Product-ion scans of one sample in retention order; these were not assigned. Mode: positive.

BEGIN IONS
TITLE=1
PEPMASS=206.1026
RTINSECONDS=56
118.0684 10
132.0858 8
143.0747 4
144.0833 12
146.0636 41
147.0672 3
159.0944 9
170.0619 6
188.0729 100
189.0764 12
END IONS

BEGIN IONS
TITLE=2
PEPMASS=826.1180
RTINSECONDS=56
188.0731 38
189.0772 12
205.0995 26
206.1057 4
247.9331 3
269.9387 3
311.9592 6
455.9854 4
475.9951 3
540.0077 10
622.0303 100
623.0303 16
624.0247 3
644.0106 8
END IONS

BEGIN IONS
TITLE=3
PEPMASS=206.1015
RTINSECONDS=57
118.0700 8
132.0836 4
143.0769 3
144.0849 10
146.0635 33
159.0950 7
170.0621 3
188.0732 100
189.0759 10
END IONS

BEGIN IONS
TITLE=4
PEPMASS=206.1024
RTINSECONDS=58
118.0690 8
132.0835 4
144.0838 8
146.0638 27
159.0932 6
170.0635 4
188.0728 100
189.0756 13
END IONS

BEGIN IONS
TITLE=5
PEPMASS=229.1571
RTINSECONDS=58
86.1016 59
116.0734 100
117.0779 12
119.0569 5
146.9641 5
163.9447 4
180.0532 4
184.1305 4
186.9645 5
193.1003 5
203.0475 3
204.9664 5
207.0516 6
217.0081 5
229.1570 47
END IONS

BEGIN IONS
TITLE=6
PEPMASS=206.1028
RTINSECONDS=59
118.0687 8
132.0847 6
142.0674 3
143.0768 3
144.0838 9
146.0635 35
159.0959 10
170.0609 4
188.0732 100
189.0756 15
END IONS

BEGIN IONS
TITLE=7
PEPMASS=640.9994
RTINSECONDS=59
185.0855 31
204.0974 21
284.9668 21
290.9429 35
315.1272 30
317.1084 22
359.0281 26
385.1029 37
449.9742 22
521.8429 23
556.0860 33
562.1131 22
583.1149 37
598.6791 30
599.0933 22
602.0239 100
622.0287 25
641.0076 71
END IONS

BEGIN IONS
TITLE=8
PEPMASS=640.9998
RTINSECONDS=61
232.9372 23
290.0045 25
305.9693 26
331.9596 22
377.9931 41
387.0974 25
403.0823 27
442.9102 22
448.7547 30
461.0589 27
470.9088 30
478.9827 23
523.0176 37
527.4395 30
561.0974 35
591.1439 21
602.0238 100
628.7294 22
END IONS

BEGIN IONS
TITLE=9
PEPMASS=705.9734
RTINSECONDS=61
125.0325 6
167.0276 6
202.0293 12
247.9349 7
290.9314 7
316.0632 9
330.9328 9
435.0062 7
446.2317 6
454.9221 7
457.0283 9
538.3397 6
602.0209 27
622.0372 9
644.0132 100
645.0043 15
667.1719 7
705.9714 20
END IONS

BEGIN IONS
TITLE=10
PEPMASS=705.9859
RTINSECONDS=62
204.0915 6
264.0302 6
294.2718 8
352.9623 5
396.9773 6
398.1333 6
497.8813 6
501.4209 6
563.6169 8
601.9378 8
619.3652 7
622.0375 11
643.4167 5
644.0158 100
645.0123 16
665.9476 8
696.0114 6
705.9879 27
END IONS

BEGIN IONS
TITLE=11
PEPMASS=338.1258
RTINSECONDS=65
100.1171 24
130.0682 100
132.9027 34
136.9969 20
139.0808 18
141.0072 24
146.0620 33
162.9988 21
163.9691 24
186.9049 27
188.0740 19
190.9602 22
217.0150 24
234.9321 27
274.0401 22
309.0460 30
313.2006 38
317.9940 23
END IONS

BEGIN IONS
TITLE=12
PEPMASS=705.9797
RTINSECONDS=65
212.9225 8
245.9178 9
288.9402 10
303.0585 7
387.8209 7
444.0103 10
520.0010 9
529.6464 9
537.3721 8
578.7640 7
591.9981 8
602.0272 16
622.0379 10
632.9704 7
644.0128 100
645.0186 29
680.9122 11
705.9799 52
END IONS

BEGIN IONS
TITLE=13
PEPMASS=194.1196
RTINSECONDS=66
89.0527 9
120.9907 12
135.0452 26
140.9555 9
176.0618 6
178.9918 6
194.1209 100
END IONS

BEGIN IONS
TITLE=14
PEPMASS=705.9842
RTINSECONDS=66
89.1109 8
126.0001 7
292.9443 7
377.0352 8
405.9805 8
408.0477 8
438.7014 8
477.2745 7
553.9407 8
588.8544 7
602.0239 9
620.1659 7
622.0325 10
643.9415 14
644.0068 100
645.0236 12
646.0140 11
705.9902 53
END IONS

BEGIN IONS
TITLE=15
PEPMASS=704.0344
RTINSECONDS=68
84.9647 10
214.9319 5
247.9140 5
295.0744 8
295.9328 5
311.1730 6
325.8509 7
392.0902 7
422.0568 6
499.1824 5
565.8816 5
600.3961 7
602.0273 6
643.8632 6
643.9583 9
644.0106 100
645.0059 9
701.7598 5
END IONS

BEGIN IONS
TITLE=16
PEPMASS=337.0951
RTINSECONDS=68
130.0683 100
131.0790 24
157.0529 8
165.1315 16
193.0021 8
204.8948 15
206.0352 13
212.0171 13
239.2436 11
242.2498 8
274.9839 10
296.3066 13
301.1286 11
308.9111 11
315.0005 11
328.9219 12
331.1917 19
335.2560 10
END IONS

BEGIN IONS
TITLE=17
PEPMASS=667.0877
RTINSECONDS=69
136.0825 9
245.9434 8
265.9883 7
267.9502 11
289.9526 10
349.9686 9
375.0546 7
393.9780 7
416.1565 12
420.9788 8
425.1242 8
437.0604 7
533.4800 8
566.4106 8
621.9076 8
622.0249 100
622.0876 8
623.0060 9
END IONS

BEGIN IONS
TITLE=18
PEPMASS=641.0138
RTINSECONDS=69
204.0980 24
268.9906 26
271.9399 19
287.9498 20
333.9403 27
356.0344 19
364.9806 20
412.8745 24
454.0013 25
457.9275 25
536.4956 29
540.3732 21
551.1545 21
551.6311 21
566.9040 23
602.0229 100
603.0410 40
622.0505 25
END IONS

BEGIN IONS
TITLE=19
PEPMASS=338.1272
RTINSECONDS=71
81.0370 22
109.0246 24
130.0701 100
131.0708 16
145.1036 15
167.0802 15
175.0426 22
192.0472 27
218.0675 15
244.9515 15
249.1065 24
251.0461 28
257.0905 20
270.9933 17
294.0024 23
301.9240 18
312.9554 27
331.2120 30
END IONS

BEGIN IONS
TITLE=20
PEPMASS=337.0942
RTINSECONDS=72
85.0363 35
110.1514 50
130.0680 100
132.0793 25
175.0162 32
201.1083 32
217.0805 23
220.1406 23
221.0123 31
239.0914 24
256.0137 30
265.9385 33
293.1819 31
318.0946 44
319.1369 27
331.4020 36
332.2328 27
334.8859 31
END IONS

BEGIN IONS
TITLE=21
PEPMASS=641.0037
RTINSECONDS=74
180.9056 16
183.9909 16
186.9749 23
331.0568 21
331.1983 17
331.9518 19
351.9780 17
381.2286 16
415.9634 16
435.5075 19
464.3699 16
518.0074 26
537.5663 17
602.0195 100
617.7298 18
617.9632 16
622.0303 20
641.0051 79
END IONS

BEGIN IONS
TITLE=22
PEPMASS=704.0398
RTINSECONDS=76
264.0154 9
339.9657 11
396.4311 13
445.9416 10
477.9925 10
482.5251 12
515.0663 10
516.9787 10
533.8444 12
561.9976 12
602.0270 12
603.0457 11
622.0179 10
641.0110 11
644.0073 100
645.0078 17
650.0352 14
657.9424 9
END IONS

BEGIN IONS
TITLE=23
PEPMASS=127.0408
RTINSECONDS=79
84.9647 55
102.9728 5
120.9854 21
122.9813 7
127.0427 100
END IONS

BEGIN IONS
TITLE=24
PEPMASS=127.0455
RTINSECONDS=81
84.9645 100
97.0211 8
102.9733 13
114.9749 6
END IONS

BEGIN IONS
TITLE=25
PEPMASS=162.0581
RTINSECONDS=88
107.0544 3
116.0541 13
119.0143 5
133.0206 4
134.0653 15
135.0032 3
135.9220 3
137.9964 5
144.0473 8
144.1001 4
145.0480 3
151.0267 4
153.0340 12
162.0561 100
END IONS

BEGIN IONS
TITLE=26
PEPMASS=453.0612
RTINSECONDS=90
140.0707 13
162.0635 19
172.0073 10
202.0211 13
204.0347 9
210.0447 17
220.0305 24
228.0517 15
238.0369 30
254.0408 10
264.0194 44
273.0180 17
282.0289 100
283.0350 22
300.0369 23
352.0761 14
393.0335 11
453.0605 60
END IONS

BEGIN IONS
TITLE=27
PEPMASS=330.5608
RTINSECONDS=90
157.8799 12
162.0568 94
163.0697 16
189.0135 10
190.0510 22
208.0610 34
210.0252 15
218.0115 17
220.0350 28
236.0371 12
238.0381 12
254.0295 13
256.0526 20
264.0220 26
281.9976 11
282.0290 100
300.0370 35
310.0232 14
END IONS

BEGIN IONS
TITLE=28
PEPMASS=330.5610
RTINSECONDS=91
149.0652 23
162.0584 72
163.0642 13
174.0227 10
190.0515 28
192.0330 22
202.0177 10
208.0598 30
210.0459 34
218.0157 11
238.0317 10
245.9821 12
246.0074 9
250.0139 9
256.0514 20
264.0157 40
282.0278 100
300.0373 30
END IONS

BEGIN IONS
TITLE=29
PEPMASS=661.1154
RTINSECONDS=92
162.0595 10
208.0610 19
209.0679 6
210.0448 11
220.0297 15
238.0460 6
246.0078 13
252.0174 5
256.0380 6
264.0182 16
273.0226 7
282.0295 86
283.0316 10
300.0475 7
453.0610 100
454.0614 30
471.0684 36
472.0718 6
END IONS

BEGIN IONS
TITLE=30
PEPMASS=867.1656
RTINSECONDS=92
202.0212 5
211.0520 6
238.0397 7
246.0112 7
264.0194 21
282.0298 41
283.0354 11
284.0376 5
286.0201 5
300.0320 5
453.0602 100
454.0662 26
470.9946 5
471.0703 35
472.0654 10
660.1183 29
661.1092 9
698.0673 6
END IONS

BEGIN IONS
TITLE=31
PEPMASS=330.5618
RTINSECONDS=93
105.0470 6
162.0579 100
163.0609 15
190.0527 20
192.0360 9
200.0079 6
202.0220 17
208.0628 77
228.0512 9
235.9903 6
236.0225 7
238.0407 11
246.0048 13
254.0316 10
256.0466 8
282.0308 92
283.0315 19
300.0371 8
END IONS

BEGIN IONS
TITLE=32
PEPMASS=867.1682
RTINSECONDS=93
192.0364 4
208.0496 4
220.0276 4
238.0422 6
246.0144 6
256.0530 4
264.0166 23
282.0284 47
300.0377 11
452.9768 4
453.0609 100
454.0666 23
455.0531 4
471.0714 47
472.0769 12
660.1141 39
661.1344 12
707.0575 4
END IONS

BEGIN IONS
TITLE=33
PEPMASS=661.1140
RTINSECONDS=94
162.0591 16
202.0189 7
208.0628 8
220.0316 7
238.0420 6
246.0111 6
256.0558 7
264.0192 9
273.0260 9
282.0301 42
283.0327 10
300.0383 9
359.0407 7
453.0621 100
454.0658 19
457.0522 5
471.0729 21
472.0773 9
END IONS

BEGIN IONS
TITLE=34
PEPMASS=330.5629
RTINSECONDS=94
144.0459 5
149.0611 10
162.0581 100
174.0298 6
190.0183 5
190.0506 27
191.0536 5
192.0324 4
202.0217 12
208.0575 16
220.0262 9
238.0427 5
246.0189 7
254.0387 9
256.0497 14
264.0219 12
282.0295 56
300.0419 17
END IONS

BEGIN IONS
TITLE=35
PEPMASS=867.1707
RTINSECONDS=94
162.0558 4
202.0189 5
210.0513 4
220.0252 6
246.0091 17
264.0190 24
265.0146 5
282.0296 60
283.0345 10
453.0588 100
454.0589 22
455.0519 6
471.0139 6
471.0677 37
472.0669 9
660.1075 28
661.1183 14
662.1236 5
END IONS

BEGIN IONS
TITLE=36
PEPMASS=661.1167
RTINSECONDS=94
162.0579 9
190.0526 5
202.0226 6
208.0621 26
246.0055 9
252.0325 7
256.0503 6
264.0186 31
273.0293 5
282.0305 66
283.0310 11
300.0037 8
300.0400 17
453.0609 100
453.4934 6
454.0590 19
471.0679 21
472.0800 11
END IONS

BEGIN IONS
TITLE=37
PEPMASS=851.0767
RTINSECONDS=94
230.0438 100
231.0451 16
232.0477 5
248.0566 6
375.0157 5
389.4756 5
411.0849 6
436.4699 4
437.0843 18
439.0872 8
502.5092 5
538.5501 4
562.9789 5
643.5316 9
644.0079 9
662.4772 4
681.4761 7
726.0358 6
END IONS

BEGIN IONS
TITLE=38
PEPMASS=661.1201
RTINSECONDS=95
162.0586 13
174.0223 4
190.0561 5
202.0191 10
208.0588 17
238.0409 5
246.0148 7
252.0304 5
256.0513 4
264.0201 22
282.0308 39
300.0388 4
453.0589 100
454.0651 25
457.0533 4
471.0738 33
472.0745 11
494.0859 4
END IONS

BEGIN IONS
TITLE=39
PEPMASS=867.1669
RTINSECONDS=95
174.0169 6
184.0026 6
246.0109 7
264.0212 24
265.0248 9
266.0230 5
282.0322 42
283.0406 7
300.0474 7
320.9792 5
453.0594 100
454.0660 16
455.0748 6
471.0717 33
472.0734 17
660.1082 31
661.0966 7
662.1173 7
END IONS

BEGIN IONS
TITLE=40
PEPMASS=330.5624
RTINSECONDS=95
108.9340 8
162.0565 87
163.0600 11
177.0619 12
190.0250 9
190.0517 9
192.0349 10
208.0631 38
209.0643 10
210.0493 11
220.0323 10
238.0411 28
246.0116 10
256.0521 20
264.0186 19
282.0310 100
283.0199 21
300.0356 13
END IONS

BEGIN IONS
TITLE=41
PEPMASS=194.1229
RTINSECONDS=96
98.9918 8
133.0548 13
135.0476 34
136.0458 19
136.9557 6
137.9281 12
141.0333 6
194.1207 100
END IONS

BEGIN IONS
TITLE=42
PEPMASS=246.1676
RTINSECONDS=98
85.0347 62
86.0399 29
121.0319 16
158.9280 16
172.0294 26
178.9418 23
185.0342 25
187.1002 46
192.9994 16
199.1390 15
202.9947 15
204.9271 27
210.0399 15
220.0299 16
229.2007 17
236.0448 100
238.0408 16
END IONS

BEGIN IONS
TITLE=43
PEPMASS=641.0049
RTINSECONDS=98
282.0280 38
336.9713 28
378.0886 35
414.0008 28
456.0100 44
463.9895 29
476.5043 44
481.1131 35
484.1679 28
490.8669 33
550.4615 36
558.4233 31
572.2392 32
582.0277 37
602.0214 87
603.0267 32
622.0194 38
641.0126 100
END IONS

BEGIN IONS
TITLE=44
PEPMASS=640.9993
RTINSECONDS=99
204.9554 10
220.1370 9
227.9930 11
287.9593 20
301.0035 10
360.0570 9
362.4294 9
414.4320 14
427.4064 9
439.9809 10
467.9425 11
470.9818 9
477.9331 10
480.8522 9
483.1486 12
569.5273 10
602.0213 66
641.0070 100
END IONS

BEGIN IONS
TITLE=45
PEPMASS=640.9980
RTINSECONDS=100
169.0060 23
206.1026 21
237.0312 24
241.9482 24
337.2057 22
373.9667 22
393.9786 29
400.0502 24
401.9553 22
458.9665 29
514.4065 24
556.5503 26
569.9972 31
582.0139 24
602.0302 96
617.9896 29
639.3303 23
641.0051 100
END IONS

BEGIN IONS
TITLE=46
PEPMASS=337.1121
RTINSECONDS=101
130.0676 100
131.0728 9
158.9315 12
176.0037 12
196.8675 9
210.0311 8
219.1510 10
220.0253 8
256.8820 11
261.0302 10
276.7254 19
291.7569 8
294.0806 14
303.9631 12
307.1276 16
311.1911 8
332.2264 23
335.1742 11
END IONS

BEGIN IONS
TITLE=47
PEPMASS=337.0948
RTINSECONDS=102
110.0251 21
130.0686 100
138.9847 31
169.1288 18
174.0567 26
197.0494 22
220.0278 20
228.0611 35
275.0044 27
278.1634 17
292.9628 26
293.0850 27
302.8898 21
312.9301 21
314.2084 16
331.2199 18
335.1748 18
335.2307 19
END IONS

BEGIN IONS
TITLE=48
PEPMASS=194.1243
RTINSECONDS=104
82.9389 16
87.0823 16
91.0471 18
135.0482 100
142.9894 16
150.1288 33
151.1028 15
172.9974 16
END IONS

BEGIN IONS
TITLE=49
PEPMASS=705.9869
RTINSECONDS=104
89.1099 7
246.9277 8
333.0892 10
384.9010 8
398.0197 9
407.0703 15
438.9510 11
455.9812 8
466.0410 10
480.1072 9
513.0108 7
534.9267 8
568.0787 9
602.0154 26
622.0330 13
643.9552 12
644.0095 100
645.0066 8
END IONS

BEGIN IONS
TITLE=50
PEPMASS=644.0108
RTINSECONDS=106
286.9767 2
288.9350 2
291.0375 2
333.1341 2
381.9976 2
417.1585 2
481.1510 2
503.1460 2
517.5338 2
522.5351 2
538.0196 2
591.9862 2
597.9493 2
602.0220 13
603.0524 3
640.9990 8
641.5109 3
644.0130 100
END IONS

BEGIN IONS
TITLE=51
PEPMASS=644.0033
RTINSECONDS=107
188.1307 8
226.9505 3
276.9854 4
283.0584 3
330.9343 4
334.9445 5
377.9808 3
411.8758 4
443.1381 4
518.9702 3
601.0371 4
602.0319 22
603.0214 4
617.8627 4
641.0023 9
641.2747 4
641.4998 4
644.0114 100
END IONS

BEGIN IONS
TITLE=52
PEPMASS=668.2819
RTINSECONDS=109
126.0018 6
155.0116 5
267.9002 6
269.9334 7
311.9463 6
455.9899 5
474.4433 5
522.2129 13
523.1985 5
558.0016 9
562.1653 5
589.1340 8
589.9664 6
621.9330 17
622.0280 100
623.0297 14
640.9753 6
641.0016 7
END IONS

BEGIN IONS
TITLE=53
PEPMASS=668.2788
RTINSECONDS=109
157.9054 5
207.9541 5
285.0850 7
333.9537 6
349.4054 7
371.9688 5
395.9620 6
411.9836 10
412.9841 5
425.3693 5
522.2211 10
540.0160 6
564.5060 6
602.0154 6
622.0250 100
623.0203 8
623.0526 13
641.5209 6
END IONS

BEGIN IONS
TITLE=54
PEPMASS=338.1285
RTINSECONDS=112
84.0288 14
130.0525 26
130.0698 100
156.0327 15
156.0765 12
173.0442 12
176.0716 63
185.1507 12
192.0276 17
212.0273 16
216.9826 12
226.0300 14
237.0731 17
238.0073 19
266.2953 21
282.0322 14
311.1941 15
331.2173 26
END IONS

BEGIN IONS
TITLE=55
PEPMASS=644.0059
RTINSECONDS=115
126.8581 3
204.9714 4
219.0863 4
252.9385 3
254.9422 4
307.9640 3
363.1096 4
369.9755 3
424.4568 3
518.0072 3
563.9301 3
602.0225 16
603.0084 3
622.0235 3
637.9797 3
641.0026 17
641.4875 4
644.0088 100
END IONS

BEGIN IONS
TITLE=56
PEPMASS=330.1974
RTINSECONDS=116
85.0340 36
86.1020 81
116.0731 31
136.0683 42
149.0628 44
156.0796 69
166.0502 31
175.0714 29
183.1501 99
195.1177 41
203.9725 31
209.0806 58
211.1432 100
249.0665 35
274.1543 97
294.1805 30
312.1922 49
330.1957 61
END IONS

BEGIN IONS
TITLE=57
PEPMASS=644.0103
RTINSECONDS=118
153.0767 2
154.1030 2
224.9370 2
269.9408 2
286.9646 2
288.1001 3
300.9450 2
444.6644 3
465.9524 2
470.9503 4
567.2607 3
582.0131 4
602.0197 9
637.9894 3
640.9119 4
641.0000 11
641.5132 4
644.0143 100
END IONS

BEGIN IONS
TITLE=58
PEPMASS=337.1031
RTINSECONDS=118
147.0502 49
161.1387 57
163.0432 83
168.0276 63
194.9476 86
194.9873 51
198.9494 86
202.8857 69
250.9454 57
272.9171 66
277.0686 83
280.9965 69
283.0655 66
289.1672 66
292.9025 54
294.9081 57
319.1978 63
335.1844 100
END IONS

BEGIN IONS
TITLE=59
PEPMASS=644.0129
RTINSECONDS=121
84.0454 3
155.0901 2
270.0100 2
332.8419 2
367.0425 3
376.4309 2
406.8861 3
463.0645 2
489.2575 3
558.5342 2
562.0245 4
580.9476 3
602.0178 8
641.0107 22
641.5132 6
641.8085 2
642.0010 2
644.0104 100
END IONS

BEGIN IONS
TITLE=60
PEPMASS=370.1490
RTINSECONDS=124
113.9691 41
140.0766 100
145.0403 41
176.0903 43
177.0567 100
251.0731 49
289.9555 41
313.9495 64
329.8857 41
330.0287 46
334.1314 41
338.9805 43
340.9061 43
341.2386 42
346.0300 43
349.0043 61
355.3616 41
358.0115 59
END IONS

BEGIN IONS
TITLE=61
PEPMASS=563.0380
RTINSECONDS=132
156.0170 11
160.0623 4
201.0876 4
201.1189 4
251.1482 4
266.9445 5
271.0280 6
274.0066 4
292.9775 7
293.0149 100
294.0135 10
295.0135 7
311.0229 17
340.1799 5
368.2438 4
433.0147 4
448.5187 5
518.0596 7
END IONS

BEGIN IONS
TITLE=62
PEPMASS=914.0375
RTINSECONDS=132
121.8645 8
204.0887 10
293.0170 100
294.0155 18
311.0292 7
354.0591 7
373.8312 8
405.0429 7
434.0205 7
516.6233 10
529.7205 7
587.9979 7
644.0065 7
654.0841 7
694.0057 8
720.2638 7
739.0781 8
911.6322 9
END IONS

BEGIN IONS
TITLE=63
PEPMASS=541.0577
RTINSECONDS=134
108.0482 3
116.0311 7
156.0141 60
157.0012 5
186.0435 4
196.1020 5
208.0319 5
221.9291 5
264.9702 3
270.9529 3
271.0327 100
272.0342 15
273.0237 8
310.1455 5
314.0364 3
450.9167 5
456.1566 3
478.1139 5
END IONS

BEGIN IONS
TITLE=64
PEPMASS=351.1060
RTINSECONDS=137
136.0790 4
150.0186 4
155.1218 4
171.1570 3
174.1568 3
193.1234 3
201.0932 4
232.9556 4
247.9342 4
267.0843 4
275.0816 5
285.0999 7
289.9984 5
323.0075 4
349.0943 3
349.1712 5
349.2558 4
351.1065 100
END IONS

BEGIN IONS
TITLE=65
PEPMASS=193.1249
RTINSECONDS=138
91.0582 6
105.0743 5
132.0503 4
133.0650 8
133.1049 100
134.1070 7
135.0495 14
141.9790 5
146.0648 7
147.0699 5
147.1097 4
147.1270 6
148.0806 4
151.1059 6
161.0776 6
174.0648 4
181.0420 5
193.1242 36
END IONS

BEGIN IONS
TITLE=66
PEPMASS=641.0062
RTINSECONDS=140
164.9616 17
170.9762 24
204.9864 17
269.9503 17
336.2085 17
394.9747 29
406.8711 17
424.8390 17
485.6879 17
512.8199 20
540.0132 32
557.0413 20
596.2173 20
602.0256 100
602.0714 18
639.1702 19
639.3162 25
640.9997 47
END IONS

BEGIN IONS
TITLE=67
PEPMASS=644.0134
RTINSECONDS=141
135.0016 4
314.1870 6
353.9687 5
384.9858 5
387.3726 5
393.9688 6
395.4086 4
400.9284 6
434.0039 5
525.4187 4
540.0053 4
545.9629 5
564.2069 4
602.0103 11
602.8743 5
635.2248 4
640.9862 13
644.0108 100
END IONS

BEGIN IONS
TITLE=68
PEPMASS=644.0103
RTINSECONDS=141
92.9251 4
124.0692 4
186.0817 4
215.1481 5
240.9395 4
280.9534 5
309.9536 5
361.8442 4
373.9720 4
538.0382 5
582.0201 4
602.0193 15
603.0256 7
617.9811 4
641.0076 13
641.2119 4
641.5020 10
644.0103 100
END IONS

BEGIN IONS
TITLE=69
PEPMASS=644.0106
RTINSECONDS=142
120.9957 4
130.0971 4
364.3328 3
408.0262 4
478.3055 3
492.3864 3
515.0295 4
585.9047 4
602.0280 6
603.0272 4
611.7552 6
613.2133 4
641.0060 18
641.5196 5
641.5704 4
642.0093 5
642.1835 4
644.0090 100
END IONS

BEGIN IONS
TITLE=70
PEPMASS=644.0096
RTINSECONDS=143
138.0587 2
204.0905 3
279.1051 2
304.9496 2
413.1745 2
437.8107 3
476.0469 2
508.9119 2
538.0211 2
557.8419 2
562.5290 3
565.6647 2
571.6924 2
594.7379 2
602.0107 6
641.0084 16
641.5085 4
644.0121 100
END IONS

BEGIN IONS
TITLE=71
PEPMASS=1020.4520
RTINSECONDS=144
138.0586 23
204.0862 33
213.1266 100
270.1474 17
273.1333 13
274.1414 13
301.1278 20
341.1825 9
371.1920 17
477.0276 9
504.2072 13
548.6801 10
663.3023 10
671.3297 25
746.4019 10
812.3272 10
874.3961 24
1020.4532 86
END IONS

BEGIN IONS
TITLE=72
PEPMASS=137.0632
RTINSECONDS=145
88.0133 4
94.0470 4
95.0928 3
97.9977 3
99.9545 3
115.0276 8
117.0245 4
122.0379 15
123.0421 5
137.0639 100
END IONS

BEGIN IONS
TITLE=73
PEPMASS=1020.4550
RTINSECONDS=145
138.0556 16
155.0513 11
159.0936 16
169.0764 12
213.1252 67
270.1291 25
301.1304 44
371.1868 23
384.1758 11
519.4556 11
567.2633 20
576.2023 12
605.2571 12
606.2725 12
644.2612 11
671.3071 35
874.4175 32
1020.4552 100
END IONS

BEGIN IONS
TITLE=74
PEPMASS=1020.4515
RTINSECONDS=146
155.0822 13
204.0898 16
213.1255 75
214.1270 16
270.1490 23
271.1461 19
290.1418 15
301.1338 35
347.2862 15
371.1914 24
476.2188 13
503.9792 13
567.2409 14
662.2764 15
671.3073 50
874.4010 27
875.3942 21
1020.4470 100
END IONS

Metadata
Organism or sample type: Homo sapiens
MS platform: impact
Preparation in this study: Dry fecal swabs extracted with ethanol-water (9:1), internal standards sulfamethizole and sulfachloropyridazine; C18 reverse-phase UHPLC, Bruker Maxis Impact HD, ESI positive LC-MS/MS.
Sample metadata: material: feces; clinical group: healthy; time: day 12; extract: ethanol-water (9:1); method: C18 reverse phase, ESI positive, Maxis Impact HD
Study: Malawi Legume Study
